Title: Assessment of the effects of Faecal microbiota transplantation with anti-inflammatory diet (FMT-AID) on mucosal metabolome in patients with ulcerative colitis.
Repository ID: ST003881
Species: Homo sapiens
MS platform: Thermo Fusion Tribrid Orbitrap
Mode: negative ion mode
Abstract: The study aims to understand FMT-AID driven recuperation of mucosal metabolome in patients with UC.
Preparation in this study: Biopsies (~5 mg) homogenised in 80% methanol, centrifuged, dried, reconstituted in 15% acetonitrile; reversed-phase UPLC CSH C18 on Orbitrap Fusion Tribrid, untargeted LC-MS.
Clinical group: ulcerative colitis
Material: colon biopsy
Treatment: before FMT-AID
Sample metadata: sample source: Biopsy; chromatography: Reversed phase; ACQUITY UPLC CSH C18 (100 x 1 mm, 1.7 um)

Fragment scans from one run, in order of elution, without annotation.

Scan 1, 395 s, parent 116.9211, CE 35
+++ 40-100%:
99.9252
+ 0-10%:
73.0288,100.9253

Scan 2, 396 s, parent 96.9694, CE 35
+++ 40-100%:
78.9585,79.9568
+ 0-10%:
63.9414,71.0554

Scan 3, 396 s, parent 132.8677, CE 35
+++ 40-100%:
100.9330,115.9200
++ 10-40%:
99.9251,102.9312,132.8672
+ 0-10%:
78.9583,96.9689,102.9372

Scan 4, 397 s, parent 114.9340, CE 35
+++ 40-100%:
97.9307,114.9334
+ 0-10%:
51.3087,83.5406,85.4749,87.5671,98.7083,105.9760

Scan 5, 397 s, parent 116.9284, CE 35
+++ 40-100%:
99.9252,116.9278
+ 0-10%:
73.0288,100.9252

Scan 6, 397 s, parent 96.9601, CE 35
+++ 40-100%:
78.9585,96.9595
++ 10-40%:
79.9568
+ 0-10%:
55.0074

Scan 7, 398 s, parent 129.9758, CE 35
+++ 40-100%:
61.9879
++ 10-40%:
88.0398
+ 0-10%:
56.9288,61.0491

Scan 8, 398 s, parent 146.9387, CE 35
+++ 40-100%:
61.9879
++ 10-40%:
102.9313
+ 0-10%:
67.9059,100.9254,102.9482

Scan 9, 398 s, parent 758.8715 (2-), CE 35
+++ 40-100%:
128.0346,256.1292,758.8657
++ 10-40%:
145.0976,173.4695,212.1395,663.3247
+ 0-10%:
127.0506,734.8548,736.8538

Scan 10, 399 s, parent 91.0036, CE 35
+++ 40-100%:
50.2976,55.3622,56.7282,57.0822,63.2298,66.0737,71.3829,78.5315

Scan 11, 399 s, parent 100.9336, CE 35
+++ 40-100%:
55.0121,58.8525,58.8791,60.9793,62.2858,68.1637,72.5362,94.6265

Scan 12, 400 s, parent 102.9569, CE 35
+++ 40-100%:
53.0269,77.0700,92.9220

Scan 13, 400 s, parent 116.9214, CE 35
+++ 40-100%:
99.9252
+ 0-10%:
73.0288,100.9253

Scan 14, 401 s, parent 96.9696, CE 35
+++ 40-100%:
78.9585,79.9568
+ 0-10%:
56.0588

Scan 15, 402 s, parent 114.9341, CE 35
+++ 40-100%:
97.9307,114.9334
+ 0-10%:
51.0392,52.0070,106.0910

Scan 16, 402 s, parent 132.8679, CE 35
+++ 40-100%:
100.9330,115.9200,132.8672
++ 10-40%:
99.9251,102.9313
+ 0-10%:
50.0683,51.9258,61.0197,96.9689,127.9563

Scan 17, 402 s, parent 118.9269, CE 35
+++ 40-100%:
101.9235,118.9260
++ 10-40%:
101.9292,102.0894

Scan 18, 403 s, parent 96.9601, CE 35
+++ 40-100%:
78.9585,96.9595
++ 10-40%:
79.9568
+ 0-10%:
63.9990,93.1222

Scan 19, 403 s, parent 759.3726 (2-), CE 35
+++ 40-100%:
128.0346,256.1292,759.3672
++ 10-40%:
145.0974,212.1395,663.8277
+ 0-10%:
127.0506,184.1081,257.1328,663.3260

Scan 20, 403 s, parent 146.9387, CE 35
+++ 40-100%:
61.9878
++ 10-40%:
100.9254,102.9313
+ 0-10%:
65.9997,89.0236,89.0469,102.9371,102.9480

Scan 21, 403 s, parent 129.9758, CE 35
+++ 40-100%:
61.9879
++ 10-40%:
88.0399
+ 0-10%:
50.2293,50.2740,51.3926,56.3876,57.9774,75.7961,87.3051,102.5202

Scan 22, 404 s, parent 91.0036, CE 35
+++ 40-100%:
52.1370,52.3679,62.6088,62.8291,86.0044,87.8499

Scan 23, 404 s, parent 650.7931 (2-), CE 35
+++ 40-100%:
650.7886
++ 10-40%:
115.0506,128.0346,256.1294,641.7833
+ 0-10%:
145.0974,173.4698,181.0974,212.1394,339.1659

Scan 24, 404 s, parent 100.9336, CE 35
+++ 40-100%:
54.2638,58.2370,58.4610,67.4413,72.7244,88.9397,94.8950

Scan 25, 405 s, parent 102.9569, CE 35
+++ 40-100%:
50.0294,68.7762,73.7658,73.7906,74.8145,89.5319,100.5561

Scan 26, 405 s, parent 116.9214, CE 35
+++ 40-100%:
99.9252
+ 0-10%:
73.0288,100.9253

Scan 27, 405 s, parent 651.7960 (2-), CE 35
+++ 40-100%:
651.7905
++ 10-40%:
115.0506,128.0347,145.0974,181.0974,256.1291,642.2849,642.7855
+ 0-10%:
96.9691,212.1397

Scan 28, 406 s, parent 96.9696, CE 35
+++ 40-100%:
78.9585,79.9568
+ 0-10%:
77.9711

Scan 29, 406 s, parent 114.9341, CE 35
+++ 40-100%:
97.9307,114.9334
+ 0-10%:
50.4553,50.8758,51.2259,52.3588,53.7826,82.1718,94.2540,105.6374

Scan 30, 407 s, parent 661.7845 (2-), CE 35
+++ 40-100%:
661.7794
++ 10-40%:
115.0507,128.0346,173.4675,652.7737
+ 0-10%:
145.0974,181.0972,256.1296,339.1660,653.2766

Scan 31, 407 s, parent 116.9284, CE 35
+++ 40-100%:
99.9252,116.9279
+ 0-10%:
73.0289,100.9253

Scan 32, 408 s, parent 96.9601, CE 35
+++ 40-100%:
78.9585,96.9595
++ 10-40%:
79.9568
+ 0-10%:
56.3938

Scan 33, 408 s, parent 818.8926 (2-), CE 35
+++ 40-100%:
128.0346,256.1292,818.8867
++ 10-40%:
145.0973,212.1394,796.8726
+ 0-10%:
127.0504,173.4649,184.0717,809.8831

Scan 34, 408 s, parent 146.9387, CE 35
+++ 40-100%:
61.9879
++ 10-40%:
102.9313
+ 0-10%:
100.9255,102.9372,102.9481,127.1366

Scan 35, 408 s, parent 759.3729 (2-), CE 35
+++ 40-100%:
128.0346,256.1294,759.3677
++ 10-40%:
145.0974,173.4643,173.4732,184.1082,212.1397
+ 0-10%:
127.0507,190.9078

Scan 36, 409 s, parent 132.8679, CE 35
+++ 40-100%:
100.9330,115.9200
++ 10-40%:
99.9250,102.9312,132.8670
+ 0-10%:
102.9371,120.0180

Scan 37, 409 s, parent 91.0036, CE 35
+++ 40-100%:
52.0610,54.6049,55.1021,58.3520,58.7061,63.6425,66.0712,69.5891

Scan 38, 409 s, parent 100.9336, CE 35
+++ 40-100%:
53.0778,56.5557,60.7832,72.8288,73.7651,78.4390

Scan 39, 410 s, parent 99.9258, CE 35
+++ 40-100%:
99.9253
++ 10-40%:
61.0883,78.9317,83.0545,85.1057

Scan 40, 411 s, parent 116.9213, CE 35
+++ 40-100%:
99.9252
+ 0-10%:
73.0288,100.9254

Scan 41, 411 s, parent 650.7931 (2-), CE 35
+++ 40-100%:
650.7887
++ 10-40%:
115.0506,128.0347,173.4707,256.1292,641.7840
+ 0-10%:
145.0610,145.0974,173.4601,181.0973

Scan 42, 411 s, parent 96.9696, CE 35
+++ 40-100%:
78.9585,79.9568

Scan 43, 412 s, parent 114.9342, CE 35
+++ 40-100%:
97.9307,114.9333
+ 0-10%:
50.5174,54.7846,58.7496,64.8394,106.6125,107.1346,111.4830

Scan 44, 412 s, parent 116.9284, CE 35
+++ 40-100%:
99.9252,116.9278
+ 0-10%:
73.0288,100.9253

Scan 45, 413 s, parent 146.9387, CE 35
+++ 40-100%:
61.9878
++ 10-40%:
102.9312
+ 0-10%:
90.1042,100.9251,100.9329,102.9479,113.9117,115.8917,143.0996

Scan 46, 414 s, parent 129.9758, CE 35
+++ 40-100%:
61.9879
++ 10-40%:
88.0398
+ 0-10%:
63.6460,71.1347,71.3992,77.5659,90.6172,99.6459,113.2736,127.1376

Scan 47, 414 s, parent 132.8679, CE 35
+++ 40-100%:
100.9331,115.9201,132.8672
++ 10-40%:
99.9251,102.9314
+ 0-10%:
69.0865,88.1149,96.9690,100.9251,102.9373

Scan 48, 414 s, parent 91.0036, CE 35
+++ 40-100%:
50.1268,52.7446,66.1434,66.5430,69.7178,72.5382,79.3842,84.5677

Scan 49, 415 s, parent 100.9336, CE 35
+++ 40-100%:
50.5038,54.4637,61.9324,66.5464,70.1829,72.4351,78.6570,80.0865,95.2603,96.9824

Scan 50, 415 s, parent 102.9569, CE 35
+++ 40-100%:
51.9288,52.6475,57.8960,63.5815,84.0804,85.1649,88.7214

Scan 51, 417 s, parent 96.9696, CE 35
+++ 40-100%:
78.9585,79.9568
+ 0-10%:
60.0375,61.0322,61.9459,64.0135,74.0175

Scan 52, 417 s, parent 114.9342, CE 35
+++ 40-100%:
97.9307,114.9334
+ 0-10%:
53.0290,56.9184

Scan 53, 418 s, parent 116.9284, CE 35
+++ 40-100%:
99.9252,116.9279
+ 0-10%:
73.0289,100.9254

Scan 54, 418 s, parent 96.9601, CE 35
+++ 40-100%:
78.9585,96.9595
++ 10-40%:
79.9568
+ 0-10%:
76.9834

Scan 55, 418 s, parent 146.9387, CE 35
+++ 40-100%:
61.9879
++ 10-40%:
102.9313
+ 0-10%:
66.0060,89.0238,145.0452

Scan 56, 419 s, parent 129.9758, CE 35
+++ 40-100%:
61.9879
++ 10-40%:
88.0398
+ 0-10%:
59.0448,60.9386,75.0460,106.9519,110.0578,122.0628

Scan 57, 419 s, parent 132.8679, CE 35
+++ 40-100%:
100.9330,115.9201
++ 10-40%:
99.9252,102.9313,132.8671
+ 0-10%:
57.0103,60.8994,78.9584,102.9372,115.0030

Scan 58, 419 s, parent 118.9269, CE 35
+++ 40-100%:
101.9237,118.9260
++ 10-40%:
96.9043,101.9293

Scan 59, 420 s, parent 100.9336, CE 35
+++ 40-100%:
50.0703,53.4913,56.2041,57.6559,65.0365,82.4431,83.7758,90.4080

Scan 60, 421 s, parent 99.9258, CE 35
+++ 40-100%:
50.4386,99.9251
++ 10-40%:
54.3346,56.8984,62.8818,69.3648,75.3833

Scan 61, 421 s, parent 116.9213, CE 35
+++ 40-100%:
99.9252
+ 0-10%:
73.0290,100.9255

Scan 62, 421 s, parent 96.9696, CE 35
+++ 40-100%:
78.9585,79.9568
+ 0-10%:
53.4256

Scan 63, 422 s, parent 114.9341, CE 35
+++ 40-100%:
97.9308,114.9334
+ 0-10%:
50.5031,51.2555,54.0277,78.6496,83.4542,100.4074

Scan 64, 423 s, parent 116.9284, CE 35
+++ 40-100%:
99.9252,116.9279
+ 0-10%:
73.0289,100.9253

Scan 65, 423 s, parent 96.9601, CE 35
+++ 40-100%:
78.9585,96.9595
++ 10-40%:
79.9568
+ 0-10%:
54.9720

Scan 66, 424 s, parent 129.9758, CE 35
+++ 40-100%:
61.9879
++ 10-40%:
88.0397
+ 0-10%:
61.9434,63.0303,73.9379,105.8554,114.9381

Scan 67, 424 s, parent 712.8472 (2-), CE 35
+++ 40-100%:
66.1847,173.4710,688.8378,697.8354,802.6448,1417.0248
++ 10-40%:
156.5534,256.4690,870.4869,1023.0410

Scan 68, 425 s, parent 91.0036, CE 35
+++ 40-100%:
50.4756,71.7253,85.7147

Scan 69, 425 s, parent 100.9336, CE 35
+++ 40-100%:
50.5789,51.3889,89.0126

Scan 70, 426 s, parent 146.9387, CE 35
+++ 40-100%:
61.9879
++ 10-40%:
102.9314
+ 0-10%:
91.9908,100.9252,103.0011

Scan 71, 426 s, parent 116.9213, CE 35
+++ 40-100%:
99.9252
+ 0-10%:
73.0290,100.9253

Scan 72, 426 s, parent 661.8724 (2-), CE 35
+++ 40-100%:
661.8682
++ 10-40%:
145.0974,409.2191,539.3181,609.8439,624.8500,639.8544
+ 0-10%:
240.1342,615.8447,646.8626

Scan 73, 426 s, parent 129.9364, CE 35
+++ 40-100%:
61.9879
++ 10-40%:
88.0397
+ 0-10%:
80.9429

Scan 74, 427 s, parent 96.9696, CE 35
+++ 40-100%:
78.9585,79.9568
+ 0-10%:
72.9412

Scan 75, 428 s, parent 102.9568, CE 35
+++ 40-100%:
75.1880,84.5628,96.7820,96.9110

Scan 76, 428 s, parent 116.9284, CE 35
+++ 40-100%:
99.9252,116.9278
+ 0-10%:
73.0289,100.9254

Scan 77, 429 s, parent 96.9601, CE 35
+++ 40-100%:
78.9585,79.9568,96.9595
+ 0-10%:
80.0794

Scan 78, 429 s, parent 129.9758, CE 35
+++ 40-100%:
61.9879
++ 10-40%:
88.0395
+ 0-10%:
87.0442

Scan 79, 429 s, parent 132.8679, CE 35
+++ 40-100%:
100.9330,115.9200
++ 10-40%:
99.9251,102.9313,132.8672
+ 0-10%:
68.9091,78.9583,96.9689,102.9371,115.0028

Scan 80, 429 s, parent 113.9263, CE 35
+++ 40-100%:
97.9307,113.9255
++ 10-40%:
79.0562,80.0676

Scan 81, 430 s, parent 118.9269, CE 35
+++ 40-100%:
101.9235,118.9261
++ 10-40%:
90.8787

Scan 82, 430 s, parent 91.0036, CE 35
+++ 40-100%:
50.2210,64.5812,70.6001,75.6684

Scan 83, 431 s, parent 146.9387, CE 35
+++ 40-100%:
61.9879
++ 10-40%:
102.9315
+ 0-10%:
89.0240,91.9189,98.1217,100.9328,102.9372,111.1320

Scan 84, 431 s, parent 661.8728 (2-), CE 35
+++ 40-100%:
639.8544,661.8686
++ 10-40%:
145.0975,173.4645,173.4732,409.2195,539.3169,609.8425,624.8491,646.8611

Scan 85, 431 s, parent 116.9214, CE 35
+++ 40-100%:
99.9252
+ 0-10%:
73.0289,100.9253

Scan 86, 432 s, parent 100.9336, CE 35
+++ 40-100%:
68.0134,72.9563,83.0455,100.9330

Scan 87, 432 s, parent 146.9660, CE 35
+++ 40-100%:
61.9879
++ 10-40%:
102.9314
+ 0-10%:
89.0238,89.0752,100.9253,102.9371,144.9514,146.9649

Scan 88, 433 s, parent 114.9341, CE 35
+++ 40-100%:
97.9307,114.9335
+ 0-10%:
106.9377,111.9019

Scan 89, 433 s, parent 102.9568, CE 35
+++ 40-100%:
61.0494,80.0169,100.8735

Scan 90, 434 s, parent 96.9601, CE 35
+++ 40-100%:
78.9585,96.9595
++ 10-40%:
79.9568
+ 0-10%:
79.9203

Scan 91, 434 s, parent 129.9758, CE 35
+++ 40-100%:
61.9878
++ 10-40%:
88.0398
+ 0-10%:
80.0501,122.0547

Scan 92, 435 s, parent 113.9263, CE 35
+++ 40-100%:
97.9308,113.9254
++ 10-40%:
56.2619,66.2316,77.3258,98.0623,102.4460

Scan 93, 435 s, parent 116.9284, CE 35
+++ 40-100%:
99.9252,116.9278
+ 0-10%:
73.0289,100.9254

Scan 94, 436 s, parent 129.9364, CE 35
+++ 40-100%:
61.9879
++ 10-40%:
88.0397
+ 0-10%:
50.9333,56.0435,83.8999

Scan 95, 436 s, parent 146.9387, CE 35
+++ 40-100%:
61.9879
++ 10-40%:
102.9312
+ 0-10%:
55.0832,55.8949,100.9250,138.9606

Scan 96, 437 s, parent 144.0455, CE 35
+++ 40-100%:
144.0447
+ 0-10%:
61.0487,99.9789,129.0740

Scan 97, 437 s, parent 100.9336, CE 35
+++ 40-100%:
59.2651,93.9114

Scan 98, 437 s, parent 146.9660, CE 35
+++ 40-100%:
61.9879
++ 10-40%:
102.9313
+ 0-10%:
50.9822,89.0239,95.0379,101.9236,102.9373,102.9479,107.0194

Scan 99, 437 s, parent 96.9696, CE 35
+++ 40-100%:
78.9585,79.9568
+ 0-10%:
89.1007

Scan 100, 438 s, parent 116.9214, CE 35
+++ 40-100%:
99.9252
+ 0-10%:
73.0289,100.9254

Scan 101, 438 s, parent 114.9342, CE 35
+++ 40-100%:
97.9307,114.9333
+ 0-10%:
50.4686,50.4740,56.6080,58.3131,58.3676,59.7304,63.9616,92.5264

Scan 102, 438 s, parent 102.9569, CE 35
+++ 40-100%:
53.0590,55.9688,61.0017

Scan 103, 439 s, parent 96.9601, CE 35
+++ 40-100%:
78.9585,96.9595
++ 10-40%:
79.9568
+ 0-10%:
60.2169,68.6014,80.2794,80.6643

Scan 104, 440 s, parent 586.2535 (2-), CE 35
+++ 40-100%:
577.2431,586.2485
++ 10-40%:
129.0662,173.4644
+ 0-10%:
113.0712,181.0971,339.1657,422.1984,540.1735,685.2480

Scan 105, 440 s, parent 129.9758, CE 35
+++ 40-100%:
61.9878
++ 10-40%:
88.0398
+ 0-10%:
113.1552,119.1203,127.0013

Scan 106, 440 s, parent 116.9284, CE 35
+++ 40-100%:
99.9252,116.9279
+ 0-10%:
73.0288,100.9253

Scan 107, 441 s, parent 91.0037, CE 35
+++ 40-100%:
52.4384,57.7749,58.6070,60.4821,66.9780,70.7709,72.8261,76.1427,76.6714,78.6139

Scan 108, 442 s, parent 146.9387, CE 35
+++ 40-100%:
61.9879
++ 10-40%:
102.9314
+ 0-10%:
84.9300,100.9250,102.9371,102.9481

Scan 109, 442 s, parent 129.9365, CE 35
+++ 40-100%:
61.9879
++ 10-40%:
64.9018,88.0396
+ 0-10%:
64.9328

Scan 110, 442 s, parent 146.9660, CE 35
+++ 40-100%:
61.9879
++ 10-40%:
102.9314
+ 0-10%:
71.8937,74.8746,89.0240,100.9251,102.9371

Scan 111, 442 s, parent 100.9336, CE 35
+++ 40-100%:
55.9407,63.6783,64.1016

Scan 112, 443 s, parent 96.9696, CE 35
+++ 40-100%:
78.9585,79.9568
+ 0-10%:
53.0330

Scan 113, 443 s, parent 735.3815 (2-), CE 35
+++ 40-100%:
242.1499,726.3701,735.3771
++ 10-40%:
173.4682,241.0929,534.2923,717.3637
+ 0-10%:
145.0972,394.2072,726.8739

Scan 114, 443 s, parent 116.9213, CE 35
+++ 40-100%:
99.9252
+ 0-10%:
73.0289,100.9254

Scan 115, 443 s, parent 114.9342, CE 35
+++ 40-100%:
97.9308,114.9334
+ 0-10%:
50.4149,51.1376,53.6350,56.3928,75.5304,87.3229

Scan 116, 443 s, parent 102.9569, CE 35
+++ 40-100%:
50.4269,50.6459,54.3006,73.1994

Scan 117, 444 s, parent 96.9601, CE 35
+++ 40-100%:
78.9585,96.9595
++ 10-40%:
79.9568
+ 0-10%:
94.1934

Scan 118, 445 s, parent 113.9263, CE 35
+++ 40-100%:
97.9308,113.9255
++ 10-40%:
52.3003,52.5057,53.1471,68.6272,93.5168,94.4904,95.7403,95.9157
